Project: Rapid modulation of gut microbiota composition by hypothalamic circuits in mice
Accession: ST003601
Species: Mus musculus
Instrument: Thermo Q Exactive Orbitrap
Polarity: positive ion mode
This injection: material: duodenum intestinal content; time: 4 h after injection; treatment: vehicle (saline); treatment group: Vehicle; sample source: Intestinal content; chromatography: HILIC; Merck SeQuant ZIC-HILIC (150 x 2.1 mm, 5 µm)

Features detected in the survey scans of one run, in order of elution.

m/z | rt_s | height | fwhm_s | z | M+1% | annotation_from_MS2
77.091 | 578 | 2.2e6 | 13 | - | - |
76.076 | 582 | 1.1e7 | 23 | 1 | 5 |
345.213 | 582 | 3.0e6 | 13 | 1 | 14 |
233.149 | 582 | 2.1e6 | 23 | - | - |
219.134 | 585 | 1.2e7 | 16 | 1 | 10 | C9H19N2O4+
260.160 | 585 | 5.8e6 | 13 | 1 | 9 | C11H22N3O4+
246.145 | 585 | 3.9e6 | 13 | - | - | C10H20N3O4+
81.045 | 588 | 1.9e7 | 19 | - | - |
141.113 | 588 | 7.5e6 | 19 | 1 | 6 |
253.118 | 588 | 6.0e6 | 10 | - | - | C12H17N2O4+
221.095 | 588 | 2.7e6 | 16 | 1 | 9 | C8H17N2O3S+
280.129 | 588 | 2.2e6 | 13 | - | - | C13H18N3O4+
162.112 | 591 | 4.2e7 | 16 | 1 | 8 | C7H16NO3+
189.123 | 591 | 1.3e7 | 13 | 1 | 8 | C8H17N2O3+
120.102 | 591 | 7.2e6 | 13 | 1 | 5 |
157.097 | 591 | 5.7e6 | 13 | - | - | C7H13N2O2+
203.139 | 591 | 3.6e6 | 13 | 1 | 9 |
117.102 | 591 | 3.0e6 | 13 | - | - | C5H13N2O+
245.161 | 591 | 2.5e6 | 13 | - | - | C10H21N4O3+
158.118 | 591 | 2.4e6 | 13 | - | - |
290.171 | 591 | 1.9e6 | 13 | 1 | 13 |
182.081 | 594 | 2.2e8 | 13 | 1 | 10 | Tyrosine, C9H11NO3 [M+H]+
81.045 | 594 | 2.1e7 | 55 | - | - | C4H5N2+
192.108 | 594 | 1.8e7 | 13 | - | - |
136.076 | 594 | 1.8e7 | 13 | - | - | C8H10NO+
165.055 | 594 | 1.5e7 | 13 | - | - | C9H9O3+
131.081 | 594 | 1.0e7 | 13 | - | - | C5H11N2O2+
123.044 | 594 | 6.8e6 | 13 | - | - |
119.090 | 601 | 1.2e8 | 9 | 1 | 9 |
118.082 | 601 | 2.0e7 | 13 | - | - |
118.089 | 601 | 1.9e7 | 9 | 1 | 3 |
118.081 | 601 | 1.1e7 | 13 | - | - |
118.120 | 601 | 4.8e6 | 13 | - | - |
230.187 | 601 | 4.5e6 | 9 | - | - |
118.080 | 601 | 4.3e6 | 13 | - | - |
118.078 | 601 | 2.8e6 | 13 | - | - |
118.077 | 601 | 2.5e6 | 19 | - | - |
119.089 | 604 | 9.8e7 | 16 | 1 | 11 |
235.166 | 604 | 8.3e7 | 13 | 1 | 10 |
118.091 | 604 | 1.2e7 | 16 | 1 | 4 |
138.055 | 604 | 1.2e7 | 16 | 1 | 8 | C7H8NO2+
118.052 | 604 | 6.0e6 | 13 | - | - |
118.092 | 604 | 5.3e6 | 16 | 1 | 9 |
144.102 | 604 | 3.1e6 | 16 | - | - |
118.093 | 604 | 2.5e6 | 19 | - | - |
140.068 | 604 | 2.3e6 | 16 | - | - |
131.118 | 607 | 8.4e6 | 19 | - | - | N-acetylputrescine, C6H14N2O [M+H]+
132.102 | 610 | 3.1e7 | 16 | - | - |
116.071 | 614 | 2.3e8 | 13 | 1 | 5 |
122.084 | 614 | 9.5e7 | 13 | - | - |
104.070 | 614 | 1.1e7 | 13 | - | - |
121.081 | 614 | 3.2e6 | 13 | - | - |
141.113 | 614 | 2.1e6 | 10 | 1 | 18 |
132.077 | 617 | 7.8e6 | 13 | - | - |
104.071 | 620 | 9.8e7 | 10 | 1 | 4 |
95.060 | 620 | 8.9e6 | 118 | 1 | 6 | C5H7N2+
87.044 | 620 | 8.1e6 | 10 | - | - |
119.090 | 620 | 6.4e6 | 19 | - | - |
86.060 | 620 | 4.3e6 | 10 | - | - | C4H8NO+
133.105 | 620 | 4.3e6 | 10 | - | - |
139.119 | 623 | 6.5e6 | 13 | - | - |
141.113 | 623 | 5.1e6 | 13 | 1 | 7 |
86.096 | 623 | 1.9e6 | 16 | - | - |
83.060 | 626 | 8.2e7 | 51 | - | - |
81.045 | 626 | 2.3e7 | 29 | 1 | 5 |
124.100 | 626 | 4.5e6 | 38 | - | - |
255.097 | 626 | 3.3e6 | 13 | - | - | Nicotinamide riboside, C11H15N2O5 [M]+
72.081 | 626 | 2.6e6 | 25 | - | - |
175.108 | 626 | 2.2e6 | 13 | - | - |
368.094 | 629 | 5.6e6 | 13 | - | - |
162.107 | 629 | 4.6e6 | 22 | - | - |
162.122 | 629 | 2.2e6 | 22 | - | - |
138.055 | 629 | 2.1e6 | 13 | - | - | C7H8NO2+
64.016 | 629 | 1.9e6 | 25 | - | - |
162.112 | 633 | 1.1e9 | 19 | 1 | 8 | C7H16NO3+
127.123 | 633 | 8.7e6 | 13 | 1 | 7 |
163.110 | 633 | 3.9e6 | 19 | 1 | 6 |
141.113 | 633 | 3.7e6 | 13 | - | - |
79.990 | 636 | 2.3e7 | 13 | 1 | 12 |
84.911 | 636 | 2.3e7 | 9 | - | - |
125.938 | 636 | 1.9e7 | 13 | - | - |
86.909 | 636 | 9.2e6 | 10 | - | - |
139.119 | 636 | 8.2e6 | 13 | - | - |
127.935 | 636 | 7.5e6 | 10 | - | - |
62.060 | 639 | 2.5e6 | 13 | - | - |
200.068 | 642 | 2.6e7 | 13 | 1 | 8 |
79.990 | 645 | 2.2e8 | 19 | 1 | 2 |
122.925 | 645 | 5.5e7 | 16 | 1 | 1 |
62.060 | 645 | 5.0e7 | 10 | 1 | 3 |
206.886 | 645 | 2.0e7 | 16 | 1 | 2 |
290.847 | 645 | 1.2e7 | 16 | - | - |
292.845 | 645 | 3.3e6 | 16 | - | - |
374.808 | 645 | 2.9e6 | 16 | - | - |
79.990 | 649 | 2.0e8 | 13 | 1 | 3 |
132.102 | 652 | 9.1e7 | 57 | 1 | 6 | C6H14NO2+
116.071 | 652 | 2.7e7 | 41 | - | - |
122.084 | 652 | 9.6e6 | 35 | - | - |
139.119 | 652 | 8.7e6 | 32 | - | - |
86.096 | 652 | 2.6e6 | 51 | - | - | C5H12N+
166.086 | 655 | 3.3e7 | 22 | 1 | 9 | Phenylalanine, C9H11NO2 [M+H]+
